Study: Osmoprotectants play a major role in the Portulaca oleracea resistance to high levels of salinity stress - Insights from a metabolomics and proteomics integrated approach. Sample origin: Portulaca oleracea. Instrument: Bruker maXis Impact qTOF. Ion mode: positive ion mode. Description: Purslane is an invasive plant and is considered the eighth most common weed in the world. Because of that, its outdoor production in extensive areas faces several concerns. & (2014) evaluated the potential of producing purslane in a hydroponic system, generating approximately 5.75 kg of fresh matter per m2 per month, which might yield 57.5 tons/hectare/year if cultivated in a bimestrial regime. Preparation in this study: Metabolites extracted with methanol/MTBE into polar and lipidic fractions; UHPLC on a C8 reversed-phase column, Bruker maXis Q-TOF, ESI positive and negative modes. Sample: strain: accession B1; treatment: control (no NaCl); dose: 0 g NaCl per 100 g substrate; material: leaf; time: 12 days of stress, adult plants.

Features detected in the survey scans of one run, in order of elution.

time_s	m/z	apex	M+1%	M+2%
886	857.745	8.6e2	-	-
886	661.818	9.5e2	-	-
886	536.545	8.2e2	-	-
887	718.587	1.2e3	-	-
887	383.332	9.3e2	-	-
887	810.082	8.6e2	-	-
887	856.740	9.8e2	-	-
887	868.125	9.6e2	-	-
888	928.785	1.0e3	-	-
888	880.841	8.6e2	-	-
889	513.844	2.0e3	-	-
889	428.800	1.6e3	-	-
889	488.821	1.5e3	-	-
889	982.883	1.4e3	-	-
889	487.813	1.4e3	-	-
889	521.772	1.4e3	-	-
889	469.801	1.2e3	-	-
889	792.711	1.1e3	-	-
889	503.823	1.0e3	-	-
889	336.932	9.5e2	-	-
890	485.812	1.1e3	-	-
890	539.785	8.6e2	-	-
890	983.706	8.1e2	-	-
890	925.664	8.1e2	-	-
890	871.575	1.1e3	-	-
890	522.600	1.1e3	-	-
890	322.951	9.2e2	-	-
890	664.466	9.0e2	-	-
891	907.855	1.6e3	-	-
891	896.644	9.2e2	-	-
891	299.260	8.0e2	-	-
891	797.582	1.1e3	-	-
891	561.560	8.3e2	-	-
892	681.494	1.2e3	-	-
892	818.727	1.1e3	-	-
892	720.531	8.2e2	-	-
892	908.857	8.2e2	-	-
893	758.887	1.0e3	-	-
893	739.872	9.6e2	-	-
893	809.580	8.6e2	-	-
893	680.485	8.1e2	-	-
893	700.846	1.1e3	-	-
893	780.711	1.0e3	-	-
893	315.157	8.8e2	-	-
894	927.781	1.3e3	-	-
894	438.380	1.1e3	-	-
894	720.192	1.2e3	-	-
894	780.563	1.1e3	-	-
896	324.153	1.6e3	-	-
896	522.598	1.1e3	-	-
896	739.205	9.1e2	-	-
896	535.547	1.1e3	-	-
896	470.334	8.2e2	-	-
897	778.235	8.8e2	-	-
897	913.667	8.2e2	-	-
898	983.885	1.5e3	-	-
899	397.274	8.7e2	-	-
899	739.540	1.0e3	94	-
900	1003.811	9.2e2	-	-
900	642.802	8.9e2	-	-
901	353.267	9.4e2	-	-
901	874.969	8.5e2	-	-
902	839.103	1.1e3	-	-
902	778.569	9.4e2	-	-
902	781.061	8.6e2	-	-
902	536.548	8.3e2	-	-
902	339.346	1.5e3	-	-
902	513.844	8.5e2	-	-
903	845.745	1.3e3	-	-
903	836.276	1.1e3	-	-
903	623.033	9.6e2	-	-
903	866.677	8.5e2	-	-
905	797.248	8.8e2	-	-
905	300.896	8.4e2	-	-
905	844.742	1.9e3	-	-
905	932.868	1.4e3	-	-
906	865.670	1.3e3	-	-
906	505.854	9.5e2	-	-
906	664.466	9.4e2	-	-
906	308.195	8.7e2	-	-
907	367.114	1.1e3	-	-
907	1012.730	8.3e2	-	-
907	764.635	1.0e3	-	-
907	662.151	8.4e2	-	-
908	953.799	1.0e3	-	-
908	304.897	9.3e2	-	-
909	1521.976	1.1e3	-	-
909	758.224	8.5e2	-	-
909	874.970	8.2e2	-	-
910	513.844	1.3e3	-	-
910	344.229	1.1e3	-	-
910	955.188	1.0e3	-	-
910	325.203	9.9e2	-	-
910	661.817	8.3e2	-	-
910	780.559	1.0e3	-	-
910	836.276	8.3e2	-	-
912	868.125	1.0e3	-	-
912	758.553	8.9e2	-	-
912	785.564	8.0e2	-	-
913	855.625	8.6e2	-	-
913	882.758	8.2e2	-	-
913	806.726	1.2e3	-	-
913	751.539	8.4e2	-	-
914	797.916	8.6e2	-	-
914	780.713	8.2e2	-	-
914	296.332	1.2e3	-	-
914	470.334	9.7e2	-	-
914	371.103	9.0e2	-	-
914	444.377	1.0e3	-	-
915	874.972	1.1e3	-	-
915	768.710	9.1e2	-	-
916	809.580	9.1e2	-	-
916	550.630	8.4e2	-	-
916	778.234	9.2e2	-	-
916	983.706	8.4e2	98	-
917	925.664	8.8e2	-	-
917	436.280	1.3e3	-	-
918	818.726	1.3e3	-	-
918	687.606	1.0e3	-	-
918	706.652	9.5e2	-	-
919	810.084	9.6e2	-	-
919	739.207	9.2e2	-	-
919	803.576	1.0e3	-	-
920	602.538	1.4e3	49	-
920	587.360	1.0e3	-	-
920	874.776	8.2e2	-	-
920	531.853	8.1e2	-	-
921	730.598	9.3e2	-	-
921	894.321	9.4e2	-	-
922	816.596	1.1e3	-	-
922	983.703	8.4e2	-	-
922	954.687	8.6e2	-	-
923	844.742	9.9e2	-	-
923	895.697	9.3e2	-	-
924	637.592	1.2e3	-	-
924	722.517	8.8e2	-	-
924	797.247	9.2e2	-	-
924	430.915	9.2e2	-	-
924	664.464	8.6e2	-	-
925	836.277	1.1e3	-	-
925	522.600	9.7e2	-	-
926	797.915	9.3e2	-	-
926	720.527	8.7e2	-	-
926	433.333	8.4e2	-	-
926	778.236	8.2e2	-	-
926	304.898	1.1e3	-	-
926	816.930	1.0e3	-	-
927	896.644	1.1e3	-	-
927	300.896	9.5e2	-	-
928	654.334	1.0e3	-	-
928	719.859	8.7e2	-	-
928	751.539	8.1e2	-	-
928	839.103	1.1e3	-	-
928	438.381	1.1e3	-	-
928	832.742	1.1e3	-	-
928	398.387	8.6e2	-	-
929	344.228	1.1e3	-	-
929	415.431	1.0e3	-	-
929	653.564	9.9e2	-	-
929	299.260	9.4e2	-	-
930	838.602	1.0e3	-	-
930	810.083	9.6e2	-	-
930	925.664	9.6e2	-	-
930	479.242	9.1e2	-	-
930	720.191	8.6e2	-	-
930	799.681	8.5e2	-	-
930	758.889	1.2e3	-	-
930	867.623	1.0e3	-	-
931	356.910	1.2e3	-	-
931	833.743	1.1e3	-	-
931	899.783	1.9e3	-	-
931	587.360	1.2e3	-	-
932	531.855	1.5e3	-	-
932	955.187	1.0e3	-	-
932	683.656	9.8e2	-	-
932	1071.272	9.2e2	-	-
932	758.553	9.0e2	-	-
932	523.866	9.0e2	-	-
932	782.647	8.8e2	-	-
933	817.722	1.0e3	-	-
933	809.580	9.8e2	-	-
933	664.464	8.7e2	-	-
933	1042.832	8.1e2	-	-
933	970.883	9.7e2	-	-
934	797.583	9.4e2	-	-
934	1042.252	8.1e2	-	-
934	1041.829	8.9e2	-	-
935	361.029	1.1e3	-	-
935	388.256	8.7e2	-	-
935	796.793	1.9e3	-	-
935	682.652	1.3e3	-	-
935	1057.803	8.0e2	-	-
936	797.797	1.6e3	-	-
936	654.334	9.8e2	-	-
936	679.545	9.0e2	-	-
936	353.268	8.3e2	-	-
936	954.687	1.2e3	-	-
936	513.844	1.1e3	-	-
936	549.562	1.0e3	-	-
936	387.988	9.4e2	-	-
